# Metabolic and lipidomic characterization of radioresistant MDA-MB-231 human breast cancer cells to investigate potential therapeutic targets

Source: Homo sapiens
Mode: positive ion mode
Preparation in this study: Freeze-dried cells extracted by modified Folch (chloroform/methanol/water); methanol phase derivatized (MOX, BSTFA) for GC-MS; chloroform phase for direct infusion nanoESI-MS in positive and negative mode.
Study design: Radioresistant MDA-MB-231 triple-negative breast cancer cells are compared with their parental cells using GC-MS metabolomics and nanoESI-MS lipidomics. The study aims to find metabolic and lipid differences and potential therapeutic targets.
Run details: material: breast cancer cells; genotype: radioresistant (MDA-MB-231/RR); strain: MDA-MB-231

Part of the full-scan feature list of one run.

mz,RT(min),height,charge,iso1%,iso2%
612.3,0.50,2.0e4,-,-,-
590.9,0.50,1.9e4,-,-,-
504.6,0.50,1.7e4,-,-,-
734.5,0.51,3.0e4,-,-,-
563.4,0.51,2.8e4,-,-,-
626.5,0.51,1.7e4,-,-,-
627.0,0.51,2.2e4,-,-,-
768.7,0.51,1.7e4,-,-,-
532.1,0.51,2.5e4,-,-,-
772.8,0.51,1.7e4,-,-,-
563.1,0.51,3.1e4,-,-,-
895.7,0.51,2.2e4,-,-,-
796.8,0.51,1.9e4,-,-,-
785.1,0.51,3.2e4,-,-,-
759.4,0.51,2.7e4,-,-,-
895.8,0.51,2.7e4,-,-,-
768.4,0.51,2.5e4,-,-,-
703.5,0.51,2.4e4,-,-,-
799.4,0.51,1.9e4,-,-,-
766.4,0.51,1.8e4,-,-,-
823.9,0.51,1.7e4,-,-,-
1037.1,0.52,2.0e4,-,-,-
596.1,0.52,1.9e4,-,-,-
778.3,0.52,1.7e4,-,-,-
508.5,0.52,3.1e4,-,-,-
822.9,0.52,1.9e4,-,-,-
704.6,0.52,1.9e4,1,66,-
703.8,0.52,1.9e4,-,-,-
775.9,0.52,2.2e4,-,-,-
814.7,0.52,2.8e4,-,-,-
784.7,0.53,3.3e4,-,-,-
733.5,0.53,2.7e4,-,-,-
832.6,0.53,2.4e4,-,-,-
735.6,0.53,1.7e4,-,-,-
834.8,0.53,2.6e4,-,-,-
684.2,0.53,2.0e4,-,-,-
797.6,0.53,1.9e4,-,-,-
704.3,0.53,1.7e4,-,-,-
592.2,0.53,2.2e4,-,-,-
895.0,0.53,1.7e4,-,-,-
782.9,0.53,1.7e4,-,-,-
805.4,0.53,2.7e4,-,-,-
591.1,0.53,2.4e4,-,-,-
623.5,0.53,2.3e4,-,-,-
610.8,0.54,3.2e4,-,-,-
614.9,0.54,2.4e4,-,-,-
607.8,0.54,1.8e4,-,-,-
1038.6,0.54,1.8e4,-,-,-
578.7,0.54,2.9e4,-,-,-
759.4,0.54,2.7e4,-,-,-
985.4,0.54,2.3e4,-,-,-
832.0,0.54,2.5e4,-,-,-
612.0,0.54,2.3e4,-,-,-
508.7,0.54,2.2e4,-,-,-
719.5,0.54,1.8e4,-,-,-
746.6,0.55,3.1e4,-,-,-
625.1,0.55,2.0e4,-,-,-
810.5,0.55,2.0e4,-,-,-
835.0,0.55,2.0e4,-,-,-
784.2,0.55,1.9e4,-,-,-
640.5,0.55,1.7e4,-,-,-
814.1,0.55,1.9e4,-,-,-
825.5,0.55,1.7e4,-,-,-
822.9,0.55,2.9e4,-,-,-
718.4,0.55,1.9e4,-,-,-
590.4,0.55,1.7e4,-,-,-
1009.6,0.55,2.5e4,-,-,-
817.6,0.55,2.4e4,-,-,-
1036.2,0.55,2.2e4,-,-,-
1056.1,0.55,2.1e4,-,-,-
593.8,0.55,1.8e4,-,-,-
1014.5,0.55,2.4e4,-,-,-
585.0,0.55,2.3e4,-,-,-
752.4,0.55,1.8e4,-,-,-
986.3,0.56,2.1e4,-,-,-
817.9,0.56,2.0e4,-,-,-
576.7,0.56,2.6e4,-,-,-
532.2,0.56,3.0e4,-,-,-
719.9,0.56,2.7e4,-,-,-
1014.3,0.56,2.6e4,-,-,-
578.0,0.56,2.4e4,-,-,-
805.1,0.56,2.4e4,-,-,-
747.5,0.56,2.1e4,-,-,-
821.0,0.56,2.0e4,-,-,-
684.0,0.56,1.8e4,-,-,-
759.5,0.56,2.8e4,-,-,-
775.2,0.56,2.3e4,-,-,-
564.1,0.56,2.1e4,-,-,-
1014.0,0.56,2.7e4,-,-,-
746.4,0.57,3.2e4,-,-,-
782.6,0.57,3.0e4,-,-,-
706.5,0.57,2.6e4,1,67,-
799.8,0.57,2.4e4,-,-,-
823.3,0.57,1.9e4,-,-,-
522.5,0.57,1.7e4,1,55,-
813.5,0.57,1.7e4,-,-,-
578.7,0.57,3.0e4,-,-,-
608.3,0.57,1.9e4,-,-,-
795.6,0.57,1.8e4,-,-,-
770.1,0.57,2.7e4,-,-,-
613.0,0.57,2.5e4,-,-,-
576.9,0.57,2.4e4,-,-,-
822.9,0.57,2.4e4,-,-,-
577.9,0.57,2.3e4,-,-,-
508.7,0.57,2.4e4,-,-,-
762.7,0.57,2.4e4,-,-,-
774.2,0.57,2.2e4,-,-,-
798.7,0.57,2.2e4,-,-,-
744.5,0.57,1.7e4,-,-,-
758.2,0.58,3.0e4,-,-,-
1035.6,0.58,2.3e4,-,-,-
768.6,0.58,2.0e4,-,-,-
784.0,0.58,1.7e4,-,-,-
820.0,0.58,3.1e4,1,66,-
748.4,0.58,1.9e4,-,-,-
1033.8,0.58,1.7e4,-,-,-
592.8,0.58,2.9e4,-,-,-
774.6,0.58,2.7e4,-,-,-
594.3,0.58,2.6e4,-,-,-
805.0,0.58,2.5e4,-,-,-
611.0,0.58,2.9e4,-,-,-
596.8,0.58,1.9e4,-,-,-
809.6,0.58,1.7e4,-,-,-
820.4,0.58,2.8e4,-,-,-
783.6,0.58,2.3e4,-,-,-
799.0,0.58,2.2e4,-,-,-
1039.0,0.58,1.8e4,-,-,-
578.8,0.59,3.2e4,-,-,-
762.4,0.59,3.2e4,-,-,-
595.3,0.59,2.7e4,-,-,-
808.5,0.59,2.0e4,-,-,-
822.5,0.59,1.9e4,-,-,-
794.5,0.59,1.9e4,-,-,-
780.4,0.59,1.8e4,1,55,-
782.4,0.59,2.4e4,-,-,-
522.7,0.59,2.3e4,-,-,-
832.8,0.59,2.1e4,-,-,-
808.4,0.59,2.0e4,-,-,-
733.8,0.59,2.0e4,-,-,-
1035.1,0.59,2.0e4,-,-,-
824.7,0.59,1.8e4,-,-,-
766.3,0.59,1.9e4,-,-,-
1035.4,0.59,1.9e4,-,-,-
818.0,0.59,1.8e4,-,-,-
624.8,0.59,2.0e4,-,-,-
1039.4,0.59,1.9e4,-,-,-
818.4,0.60,3.4e4,-,-,-
594.9,0.60,3.3e4,-,-,-
563.1,0.60,3.3e4,1,44,-
593.3,0.60,2.7e4,-,-,-
792.4,0.60,2.0e4,-,-,-
704.3,0.60,1.9e4,-,-,-
794.6,0.60,2.2e4,-,-,-
703.4,0.60,2.1e4,-,-,-
564.2,0.60,2.0e4,-,-,-
806.1,0.60,1.8e4,1,65,-
733.4,0.60,2.3e4,-,-,-
595.5,0.60,1.9e4,-,-,-
611.3,0.60,2.8e4,-,-,-
792.1,0.60,1.9e4,1,54,-
720.0,0.60,1.8e4,-,-,-
746.5,0.61,3.1e4,-,-,-
815.0,0.61,2.6e4,-,-,-
718.4,0.61,2.1e4,-,-,-
641.2,0.61,1.9e4,-,-,-
797.3,0.61,1.9e4,-,-,-
825.8,0.61,1.9e4,-,-,-
744.5,0.61,1.9e4,-,-,-
1036.7,0.61,1.9e4,-,-,-
817.0,0.61,3.0e4,-,-,-
896.9,0.61,2.1e4,-,-,-
794.6,0.61,2.0e4,-,-,-
799.0,0.61,1.9e4,-,-,-
612.9,0.61,2.9e4,-,-,-
1009.9,0.61,2.6e4,-,-,-
1014.2,0.61,2.5e4,1,72,-
896.3,0.61,2.0e4,1,78,-
833.5,0.61,2.0e4,-,-,-
772.6,0.61,1.9e4,-,-,-
730.6,0.61,1.8e4,-,-,-
1008.7,0.61,1.8e4,-,-,-
532.1,0.62,3.2e4,-,-,-
799.9,0.62,2.9e4,-,-,-
585.3,0.62,1.9e4,-,-,-
764.3,0.62,1.7e4,-,-,-
784.3,0.62,2.8e4,-,-,-
735.5,0.62,2.5e4,-,-,-
783.6,0.62,2.4e4,-,-,-
531.8,0.62,2.2e4,-,-,-
895.6,0.62,2.1e4,-,-,-
585.1,0.62,2.1e4,-,-,-
834.0,0.62,1.8e4,-,-,-
795.8,0.62,1.8e4,-,-,-
768.4,0.62,2.7e4,-,-,-
985.3,0.62,2.3e4,-,-,-
610.3,0.62,1.9e4,-,-,-
796.6,0.62,1.9e4,-,-,-
592.9,0.62,3.3e4,-,-,-
576.7,0.62,2.8e4,-,-,-
825.0,0.62,2.4e4,1,60,-
